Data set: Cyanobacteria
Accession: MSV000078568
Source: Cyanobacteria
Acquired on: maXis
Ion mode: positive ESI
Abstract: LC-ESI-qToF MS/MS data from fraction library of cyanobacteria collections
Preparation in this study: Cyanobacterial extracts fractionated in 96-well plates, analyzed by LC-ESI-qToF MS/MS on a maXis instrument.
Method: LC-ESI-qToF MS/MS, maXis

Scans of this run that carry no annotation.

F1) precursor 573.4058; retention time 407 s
MZ = 121.064, 133.088, 147.078, 165.092, 177.112, 193.128, 211.132, 221.137, 226.947, 247.208, 253.143, 265.162, 273.217, 291.192, 291.235, 292.249, 335.257, 336.266, 403.226, 447.258, 530.367, 573.400
I = 27, 33, 15, 23, 29, 14, 16, 13, 13, 36, 11, 14, 12, 13, 40, 10, 10, 11, 11, 22, 13, 100

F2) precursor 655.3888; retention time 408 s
MZ = 121.102, 122.058, 196.093, 226.956, 243.928, 291.233, 361.046, 377.267, 379.144, 515.865, 537.178, 553.222, 555.225, 560.976, 566.229, 595.382, 596.261, 633.389, 652.401, 653.396, 653.797, 655.384
I = 2, 3, 2, 2, 2, 3, 2, 3, 2, 2, 3, 2, 2, 2, 3, 2, 3, 2, 2, 3, 3, 100

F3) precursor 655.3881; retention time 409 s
MZ = 120.005, 133.105, 158.030, 221.132, 223.066, 223.920, 272.263, 350.717, 510.234, 552.237, 566.197, 568.221, 568.270, 599.215, 611.331, 612.914, 651.436, 652.409, 653.029, 653.222, 653.401, 655.382
I = 2, 2, 2, 2, 2, 2, 2, 2, 2, 2, 2, 2, 2, 2, 1, 2, 2, 2, 2, 1, 2, 100

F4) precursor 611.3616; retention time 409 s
MZ = 145.014, 226.950, 303.169, 328.335, 328.699, 335.132, 409.134, 434.894, 567.310, 573.342, 609.295, 609.351, 609.785, 611.355
I = 4, 5, 6, 6, 6, 4, 4, 5, 5, 5, 4, 4, 6, 100

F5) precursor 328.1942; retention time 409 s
MZ = 111.026, 132.065, 145.028, 157.061, 171.001, 182.072, 183.075, 189.043, 204.092, 207.061, 268.242, 277.095, 279.103, 281.110, 283.118, 285.282, 285.322, 303.110, 306.676, 309.108, 309.198, 328.189
I = 5, 5, 5, 6, 5, 6, 6, 9, 6, 5, 6, 11, 6, 5, 5, 6, 5, 5, 6, 5, 7, 100

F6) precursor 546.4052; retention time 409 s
MZ = 112.052, 121.060, 134.088, 142.058, 189.086, 214.115, 216.929, 221.156, 223.167, 247.208, 250.912, 291.224, 292.242, 385.409, 437.654, 482.133, 485.346, 492.211, 511.354, 521.340, 529.373, 546.398
I = 13, 13, 16, 15, 19, 16, 13, 19, 13, 12, 13, 22, 13, 13, 16, 13, 15, 14, 13, 16, 48, 100

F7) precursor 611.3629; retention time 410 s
MZ = 165.090, 214.127, 262.919, 271.052, 301.147, 306.181, 328.183, 365.203, 414.899, 419.199, 439.354, 523.288, 567.320, 568.833, 608.369, 609.371, 611.356
I = 2, 2, 2, 2, 2, 2, 2, 2, 2, 2, 2, 2, 2, 2, 2, 2, 100

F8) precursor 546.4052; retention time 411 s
MZ = 110.032, 121.067, 133.084, 141.053, 163.114, 165.088, 199.094, 226.960, 244.015, 248.208, 265.170, 287.144, 299.187, 315.200, 360.902, 362.928, 389.331, 403.236, 472.268, 529.375, 530.373, 546.398
I = 10, 9, 19, 18, 11, 9, 10, 10, 10, 10, 11, 10, 10, 14, 9, 10, 10, 31, 11, 34, 15, 100

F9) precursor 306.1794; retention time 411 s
MZ = 131.074, 189.051, 191.136, 193.064, 203.052, 233.070, 241.110, 251.104, 262.026, 277.097, 287.758, 291.083, 294.246, 306.179
I = 6, 11, 6, 6, 7, 5, 6, 7, 5, 12, 7, 6, 6, 100

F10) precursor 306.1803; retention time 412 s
MZ = 109.064, 116.035, 133.103, 153.090, 174.073, 183.116, 189.045, 201.122, 207.099, 220.931, 233.063, 233.151, 243.104, 277.088, 306.178
I = 5, 7, 5, 5, 6, 4, 5, 4, 4, 5, 8, 4, 5, 4, 100

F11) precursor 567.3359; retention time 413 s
MZ = 133.085, 165.088, 226.950, 227.241, 248.133, 267.274, 284.163, 288.922, 301.146, 306.174, 322.182, 346.273, 359.233, 488.297, 493.191, 500.841, 501.803, 529.309, 536.830, 564.343, 565.245, 567.330
I = 3, 3, 5, 3, 3, 4, 3, 3, 3, 3, 3, 3, 4, 3, 3, 3, 3, 3, 3, 5, 6, 100

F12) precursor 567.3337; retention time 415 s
MZ = 226.954, 269.952, 273.117, 289.093, 359.192, 378.830, 408.860, 423.116, 457.728, 481.264, 495.785, 505.319, 530.322, 531.266, 550.228, 552.499, 558.061, 558.207, 560.358, 565.237, 565.766, 567.329
I = 9, 5, 7, 5, 6, 5, 5, 5, 5, 5, 5, 5, 5, 5, 5, 5, 6, 6, 6, 10, 6, 100

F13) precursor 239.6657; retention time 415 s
MZ = 112.079, 140.104, 154.992, 157.091, 162.982, 165.106, 188.017, 189.097, 199.107, 203.109, 204.119, 218.137, 222.983, 225.145
I = 56, 40, 47, 45, 40, 78, 44, 49, 40, 55, 47, 67, 41, 100

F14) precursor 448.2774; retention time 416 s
MZ = 121.072, 133.087, 165.090, 177.110, 178.116, 228.136, 287.144, 298.877, 327.203, 333.723, 335.128, 344.982, 345.185, 375.255, 378.222, 389.075, 419.235, 427.236, 437.050, 445.266, 446.285, 448.271
I = 6, 16, 7, 5, 7, 5, 7, 5, 5, 5, 5, 5, 5, 6, 5, 5, 6, 6, 6, 9, 18, 100

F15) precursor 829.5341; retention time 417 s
MZ = 177.130, 321.136, 409.141, 419.194, 435.160, 447.262, 477.185, 502.347, 583.071, 668.396, 682.263, 692.838, 721.436, 726.245, 728.768, 736.077, 751.269, 826.557, 829.527
I = 8, 8, 8, 11, 8, 8, 8, 9, 9, 9, 8, 7, 9, 9, 9, 9, 9, 6, 100

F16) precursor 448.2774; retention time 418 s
MZ = 121.063, 142.085, 165.091, 188.096, 226.948, 243.151, 243.933, 278.890, 301.179, 314.056, 340.035, 343.139, 360.781, 365.229, 374.403, 411.225, 414.047, 417.057, 445.281, 445.767, 446.279, 446.775
I = 86, 47, 71, 55, 86, 51, 44, 43, 44, 46, 45, 45, 43, 50, 60, 49, 51, 56, 47, 60, 100, 80

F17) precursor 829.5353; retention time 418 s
MZ = 158.967, 184.135, 243.943, 277.184, 419.167, 430.909, 431.835, 436.164, 521.225, 527.314, 694.272, 719.315, 748.418, 763.230, 768.711, 772.872, 775.159, 813.559, 825.556, 825.896, 826.549, 829.524
I = 5, 5, 5, 5, 5, 5, 5, 6, 5, 5, 4, 5, 5, 5, 5, 5, 5, 6, 10, 4, 7, 100

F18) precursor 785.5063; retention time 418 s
MZ = 295.103, 362.939, 389.047, 392.245, 393.305, 394.318, 430.983, 507.297, 598.770, 626.230, 638.381, 654.223, 698.763, 741.687, 744.211, 781.520, 782.535, 783.464, 783.534, 785.498
I = 7, 5, 5, 5, 5, 6, 6, 5, 5, 7, 5, 5, 5, 5, 7, 6, 5, 4, 8, 100

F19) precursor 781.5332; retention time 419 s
MZ = 205.989, 220.942, 261.224, 262.219, 545.865, 547.299, 675.314, 681.301, 683.380, 683.781, 690.313, 694.786, 705.799, 715.322, 737.087, 763.505, 779.481, 781.533
I = 45, 46, 58, 42, 38, 39, 42, 42, 50, 38, 46, 47, 40, 48, 39, 39, 39, 100

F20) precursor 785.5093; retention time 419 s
MZ = 179.114, 226.953, 276.939, 368.057, 434.238, 447.215, 514.884, 528.147, 584.817, 652.484, 686.387, 695.411, 695.799, 708.764, 725.328, 743.868, 756.067, 781.533, 782.519, 783.375, 783.470, 785.501
I = 4, 6, 4, 4, 3, 4, 3, 3, 3, 4, 5, 4, 4, 4, 3, 4, 4, 3, 5, 4, 5, 100

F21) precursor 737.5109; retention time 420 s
MZ = 107.962, 131.067, 226.948, 303.089, 369.858, 455.134, 465.132, 477.168, 512.119, 611.318, 637.216, 653.466, 683.444, 691.705, 706.842, 722.340, 737.501
I = 14, 14, 11, 11, 13, 14, 13, 13, 11, 13, 11, 17, 11, 14, 15, 12, 100

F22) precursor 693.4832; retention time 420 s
MZ = 135.055, 158.965, 174.993, 214.112, 226.955, 261.221, 275.887, 300.893, 301.144, 324.935, 419.187, 449.702, 494.903, 533.962, 584.750, 637.276, 679.132, 683.246, 691.355, 691.442, 693.477
I = 6, 7, 7, 7, 7, 6, 7, 8, 5, 7, 6, 6, 6, 7, 6, 7, 7, 6, 8, 6, 100

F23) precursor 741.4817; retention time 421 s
MZ = 158.972, 226.957, 247.199, 314.339, 318.748, 322.172, 346.267, 430.914, 537.926, 604.934, 606.697, 619.788, 631.237, 683.452, 698.786, 719.530, 737.506, 737.775, 738.502, 739.461, 739.513, 741.475
I = 2, 4, 3, 2, 2, 2, 4, 3, 2, 3, 2, 3, 3, 2, 3, 2, 9, 2, 8, 4, 9, 100

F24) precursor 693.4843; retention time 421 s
MZ = 135.053, 220.934, 226.954, 244.927, 350.893, 358.223, 419.181, 424.895, 462.248, 464.811, 465.240, 526.735, 547.142, 565.146, 581.079, 593.121, 625.425, 662.580, 673.739, 676.449, 690.359, 691.570
I = 59, 59, 65, 51, 72, 64, 100, 81, 61, 67, 68, 62, 58, 54, 52, 68, 58, 52, 61, 57, 58, 64

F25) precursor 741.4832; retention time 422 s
MZ = 177.120, 226.952, 277.151, 300.882, 302.161, 314.275, 329.211, 354.106, 447.830, 456.255, 541.768, 619.971, 652.728, 681.224, 687.607, 734.771, 737.502, 738.039, 738.505, 739.359, 739.406, 741.476
I = 2, 4, 1, 1, 1, 1, 2, 2, 2, 2, 2, 1, 2, 2, 2, 2, 5, 2, 2, 2, 3, 100

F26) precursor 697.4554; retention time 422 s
MZ = 201.103, 227.121, 239.158, 268.962, 310.869, 365.884, 389.283, 390.887, 404.205, 419.199, 462.856, 498.905, 525.173, 597.332, 613.762, 620.258, 632.297, 693.468, 694.472, 695.410, 695.453, 697.447
I = 4, 4, 5, 4, 5, 4, 4, 4, 4, 5, 4, 4, 4, 4, 4, 5, 4, 7, 18, 4, 7, 100

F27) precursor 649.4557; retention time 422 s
MZ = 190.224, 205.082, 226.950, 241.992, 301.142, 305.109, 310.175, 375.199, 375.271, 409.250, 444.887, 461.264, 596.295, 604.174, 647.400, 649.450
I = 5, 6, 6, 6, 6, 6, 6, 7, 8, 6, 6, 7, 8, 8, 6, 100

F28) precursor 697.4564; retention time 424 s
MZ = 90.978, 162.058, 220.062, 246.111, 258.887, 269.962, 302.164, 315.037, 346.278, 395.188, 492.893, 560.546, 586.888, 641.140, 652.199, 678.467, 693.484, 694.490, 695.325, 695.426, 695.465, 697.449
I = 1, 2, 1, 1, 1, 1, 1, 2, 1, 1, 2, 1, 1, 1, 1, 2, 4, 3, 1, 1, 2, 100

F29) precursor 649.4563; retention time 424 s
MZ = 155.034, 200.096, 226.950, 261.220, 271.166, 327.184, 349.179, 364.818, 396.344, 438.886, 578.739, 622.758, 645.269, 646.852, 647.416, 649.449
I = 9, 8, 7, 10, 7, 7, 7, 8, 11, 7, 8, 8, 7, 7, 8, 100

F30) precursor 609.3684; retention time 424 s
MZ = 149.049, 217.084, 260.960, 285.301, 287.123, 335.211, 362.844, 434.859, 544.244, 552.142, 564.170, 578.734, 605.417, 606.324, 606.425, 607.423, 609.360
I = 7, 5, 5, 5, 5, 5, 5, 5, 5, 5, 5, 5, 6, 5, 44, 21, 100

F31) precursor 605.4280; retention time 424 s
MZ = 214.074, 222.104, 228.106, 252.921, 297.169, 327.145, 331.218, 420.850, 457.373, 472.021, 487.303, 502.324, 510.040, 525.382, 563.339, 563.377, 570.276, 586.295, 603.430, 603.552, 605.423
I = 5, 6, 6, 5, 5, 7, 6, 5, 4, 6, 4, 5, 4, 6, 5, 6, 5, 5, 5, 6, 100

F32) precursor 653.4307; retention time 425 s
MZ = 138.087, 158.949, 264.933, 270.315, 274.134, 287.150, 326.868, 381.126, 383.976, 412.861, 421.209, 568.348, 569.250, 582.268, 611.347, 612.051, 620.837, 649.456, 650.121, 650.445, 651.445, 653.422
I = 2, 2, 2, 3, 2, 2, 2, 2, 2, 2, 2, 2, 3, 3, 2, 3, 2, 2, 2, 5, 2, 100

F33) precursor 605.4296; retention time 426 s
MZ = 162.086, 178.106, 184.105, 185.081, 244.011, 255.157, 284.186, 288.957, 292.122, 294.936, 334.236, 485.310, 526.770, 587.428, 598.303, 603.406, 603.531, 603.596, 605.424
I = 3, 4, 3, 3, 3, 3, 3, 3, 3, 3, 5, 3, 3, 4, 3, 3, 3, 3, 100

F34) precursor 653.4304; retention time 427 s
MZ = 171.030, 209.158, 215.939, 226.956, 230.115, 245.188, 271.143, 292.916, 331.161, 333.072, 374.277, 411.177, 413.355, 492.917, 516.905, 520.795, 631.806, 639.247, 650.361, 651.405, 651.465, 653.423
I = 2, 1, 2, 1, 1, 1, 2, 2, 1, 1, 1, 1, 2, 2, 1, 1, 2, 2, 2, 2, 2, 100

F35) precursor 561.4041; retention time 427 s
MZ = 133.089, 191.150, 220.938, 277.221, 288.909, 289.215, 293.172, 294.178, 301.190, 361.175, 398.777, 407.878, 427.244, 442.891, 466.864, 492.294, 515.860, 525.328, 559.195, 559.388, 561.396
I = 4, 5, 3, 4, 4, 3, 35, 9, 4, 3, 4, 5, 4, 5, 5, 4, 4, 4, 4, 5, 100

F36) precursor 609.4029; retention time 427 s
MZ = 155.074, 185.076, 189.105, 243.132, 263.129, 271.151, 295.083, 297.224, 326.278, 338.265, 384.109, 460.820, 527.740, 578.338, 589.689, 590.433, 606.354, 606.422, 606.613, 607.390, 607.431, 609.396
I = 3, 6, 3, 4, 3, 4, 3, 3, 4, 3, 4, 4, 4, 4, 3, 4, 4, 11, 3, 10, 4, 100

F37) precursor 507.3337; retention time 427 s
MZ = 112.050, 132.986, 226.956, 235.127, 259.128, 270.312, 297.245, 339.280, 421.227, 470.280, 470.795, 475.261, 501.233, 504.795, 505.312, 505.390, 507.328
I = 6, 5, 5, 5, 5, 6, 6, 6, 7, 5, 11, 6, 5, 5, 4, 6, 100

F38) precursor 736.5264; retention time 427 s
MZ = 120.098, 209.118, 226.949, 281.172, 287.151, 388.177, 464.849, 498.287, 512.777, 517.095, 598.849, 603.857, 614.615, 620.124, 669.416, 671.384, 673.371, 697.433, 720.379, 730.236, 733.374, 736.517
I = 27, 24, 38, 23, 21, 24, 24, 22, 19, 19, 20, 19, 21, 23, 25, 19, 24, 25, 20, 19, 27, 100

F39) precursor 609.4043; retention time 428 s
MZ = 155.072, 171.058, 195.144, 218.074, 226.951, 236.041, 271.157, 327.234, 406.898, 452.302, 465.188, 476.221, 509.281, 518.562, 583.898, 591.377, 606.323, 606.431, 606.511, 607.094, 607.372, 609.398
I = 1, 1, 1, 1, 2, 1, 1, 1, 1, 1, 1, 2, 1, 1, 1, 1, 1, 3, 1, 1, 2, 100

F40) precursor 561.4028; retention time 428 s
MZ = 81.017, 139.072, 224.922, 263.116, 293.173, 294.176, 305.085, 356.721, 356.917, 371.164, 477.116, 515.359, 529.369, 561.397
I = 5, 4, 5, 5, 15, 5, 4, 5, 4, 4, 6, 4, 4, 100

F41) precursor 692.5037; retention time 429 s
MZ = 165.089, 226.968, 243.903, 244.005, 261.227, 264.228, 282.167, 293.171, 305.252, 369.238, 419.158, 423.300, 483.261, 536.799, 597.345, 620.313, 626.604, 628.933, 639.877, 669.540, 675.455, 682.185
I = 43, 70, 38, 42, 40, 50, 45, 68, 100, 37, 42, 41, 38, 41, 40, 42, 38, 40, 53, 59, 45, 41

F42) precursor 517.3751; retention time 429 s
MZ = 140.060, 155.069, 199.129, 218.109, 233.169, 243.941, 290.191, 314.759, 353.896, 365.329, 438.179, 448.277, 485.276, 489.129, 496.366, 514.317, 514.821, 515.277, 515.319, 517.370
I = 6, 8, 8, 7, 5, 7, 6, 8, 6, 5, 6, 11, 7, 6, 5, 8, 6, 7, 6, 100

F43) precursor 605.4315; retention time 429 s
MZ = 200.105, 290.910, 306.251, 330.227, 333.977, 334.231, 335.248, 371.809, 509.269, 510.751, 541.745, 542.264, 563.004, 563.104, 569.161, 587.410, 588.425, 593.765, 595.450, 602.568, 603.550, 605.427
I = 21, 24, 22, 21, 21, 18, 21, 25, 17, 27, 24, 21, 29, 21, 27, 40, 27, 27, 23, 22, 31, 100

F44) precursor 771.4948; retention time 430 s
MZ = 133.124, 226.957, 226.983, 233.150, 280.108, 288.924, 299.190, 300.227, 309.197, 362.920, 385.171, 424.896, 458.242, 484.132, 542.314, 547.327, 552.288, 621.845, 644.339, 670.322, 699.404, 771.486
I = 4, 5, 5, 6, 5, 5, 6, 5, 6, 5, 4, 4, 6, 5, 6, 4, 4, 4, 5, 5, 3, 100

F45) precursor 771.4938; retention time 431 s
MZ = 158.967, 226.953, 339.180, 434.868, 484.000, 559.246, 562.800, 564.071, 566.878, 614.565, 638.235, 665.918, 682.366, 683.401, 689.262, 703.849, 705.773, 715.264, 721.510, 727.001, 752.791, 771.485
I = 5, 7, 5, 4, 4, 4, 4, 4, 8, 4, 6, 4, 4, 4, 4, 4, 4, 4, 4, 4, 4, 100

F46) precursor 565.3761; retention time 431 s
MZ = 116.052, 161.105, 171.066, 215.087, 226.957, 355.238, 356.920, 398.351, 426.224, 453.237, 497.731, 503.070, 506.374, 517.094, 529.808, 535.232, 546.210, 550.213, 562.393, 563.354, 563.418, 565.372
I = 5, 5, 6, 5, 4, 4, 4, 5, 4, 4, 5, 4, 5, 5, 4, 4, 5, 6, 8, 5, 5, 100

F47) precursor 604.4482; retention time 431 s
MZ = 117.068, 156.097, 165.118, 178.122, 227.965, 229.030, 253.162, 262.219, 277.148, 298.137, 332.228, 350.102, 447.248, 469.254, 471.199, 499.829, 505.787, 523.299, 587.417, 588.432, 601.667, 604.444
I = 41, 37, 48, 42, 57, 43, 40, 53, 42, 44, 89, 37, 38, 41, 45, 42, 41, 45, 64, 38, 39, 100

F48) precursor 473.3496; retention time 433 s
MZ = 96.129, 219.133, 231.137, 237.934, 286.284, 356.920, 358.354, 391.674, 428.249, 441.267, 470.287, 470.789, 473.345
I = 8, 7, 7, 11, 7, 7, 7, 7, 8, 9, 24, 18, 100

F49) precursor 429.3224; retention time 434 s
MZ = 137.075, 186.922, 190.130, 193.053, 226.948, 227.136, 228.199, 312.334, 364.283, 367.710, 396.408, 397.248, 399.131, 403.833, 404.221, 426.259, 426.758, 426.874, 427.203, 427.262, 427.759, 429.320
I = 4, 5, 5, 5, 10, 5, 5, 5, 5, 5, 6, 5, 6, 4, 5, 43, 37, 8, 5, 25, 12, 100

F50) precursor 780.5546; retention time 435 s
MZ = 158.967, 184.135, 218.085, 231.080, 243.123, 326.890, 327.106, 362.914, 421.096, 430.963, 437.154, 508.846, 607.050, 621.801, 642.795, 647.294, 650.163, 692.826, 734.319, 740.204, 763.550, 780.545
I = 29, 29, 31, 33, 27, 32, 33, 27, 28, 28, 28, 29, 29, 30, 33, 27, 30, 31, 37, 34, 27, 100

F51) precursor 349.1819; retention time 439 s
MZ = 209.126, 214.919, 237.097, 279.895, 283.154, 302.853, 329.262, 330.198, 331.233, 347.191, 347.255, 349.178
I = 6, 7, 7, 6, 6, 6, 6, 6, 6, 9, 7, 100

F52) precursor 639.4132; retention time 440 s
MZ = 61.951, 215.083, 259.124, 300.175, 308.253, 309.197, 314.271, 314.338, 315.946, 349.175, 350.179, 356.266, 375.205, 391.182, 414.833, 419.239, 513.340, 552.236, 588.365, 636.894, 639.407
I = 5, 4, 4, 3, 3, 7, 3, 4, 5, 4, 3, 6, 4, 3, 4, 4, 4, 3, 4, 4, 100

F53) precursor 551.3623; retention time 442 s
MZ = 83.059, 111.041, 140.081, 144.844, 163.152, 178.994, 188.069, 215.080, 226.956, 227.169, 259.173, 261.124, 262.925, 277.181, 342.834, 481.024, 490.247, 513.070, 514.338, 517.344, 548.301, 551.357
I = 6, 6, 7, 8, 7, 9, 6, 6, 7, 10, 6, 6, 7, 8, 6, 6, 7, 6, 7, 7, 6, 100

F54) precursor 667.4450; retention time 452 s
MZ = 128.146, 158.963, 207.088, 226.943, 237.124, 244.926, 269.119, 359.217, 426.981, 446.920, 464.930, 466.883, 538.894, 573.327, 578.777, 603.274, 638.316, 654.015, 664.464, 665.009, 665.421, 667.437
I = 6, 5, 6, 13, 5, 5, 5, 5, 6, 5, 6, 5, 5, 5, 5, 5, 6, 6, 8, 5, 17, 100

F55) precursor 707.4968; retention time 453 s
MZ = 135.002, 226.956, 240.967, 250.143, 288.920, 319.270, 367.130, 376.227, 391.855, 410.838, 436.808, 463.848, 471.346, 484.824, 543.710, 575.812, 635.789, 645.021, 705.355, 707.487
I = 16, 15, 16, 20, 16, 16, 18, 15, 15, 16, 16, 14, 18, 20, 19, 18, 16, 19, 22, 100

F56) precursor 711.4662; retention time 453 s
MZ = 226.951, 255.201, 288.153, 306.874, 315.179, 371.156, 395.318, 402.944, 408.891, 541.248, 566.750, 574.299, 601.896, 613.731, 636.386, 637.325, 646.447, 654.284, 702.392, 707.507, 708.487, 708.606
I = 69, 26, 23, 27, 25, 28, 26, 33, 29, 23, 26, 23, 25, 28, 23, 25, 25, 25, 24, 100, 90, 27

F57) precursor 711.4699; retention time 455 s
MZ = 135.050, 156.077, 183.110, 226.954, 227.953, 233.202, 288.924, 320.263, 323.248, 366.905, 370.050, 437.171, 577.854, 668.737, 681.921, 684.261, 689.462, 707.493, 708.494, 709.394, 709.500, 711.462
I = 4, 4, 4, 6, 4, 4, 4, 4, 4, 4, 4, 4, 5, 5, 4, 4, 4, 24, 18, 5, 9, 100

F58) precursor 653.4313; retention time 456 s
MZ = 175.029, 226.952, 294.939, 359.263, 365.195, 371.222, 447.908, 453.187, 469.193, 519.283, 537.777, 547.965, 554.250, 571.346, 578.313, 585.838, 605.839, 650.438, 651.107, 651.432, 651.884, 653.423
I = 6, 8, 5, 6, 6, 6, 6, 7, 5, 6, 5, 6, 7, 6, 6, 6, 5, 8, 6, 5, 6, 100

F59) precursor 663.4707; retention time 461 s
MZ = 121.064, 200.953, 226.953, 227.133, 273.130, 275.232, 278.854, 373.184, 375.193, 464.881, 490.198, 531.215, 580.232, 604.184, 649.513, 661.350, 663.464
I = 16, 14, 12, 26, 18, 18, 13, 14, 13, 14, 13, 22, 11, 14, 16, 13, 100

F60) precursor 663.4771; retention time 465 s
MZ = 199.095, 233.184, 276.929, 285.187, 305.906, 336.283, 391.190, 430.917, 432.232, 446.769, 511.326, 513.007, 599.916, 638.407, 657.338
I = 87, 96, 87, 81, 79, 89, 96, 83, 96, 77, 74, 91, 100, 89, 83
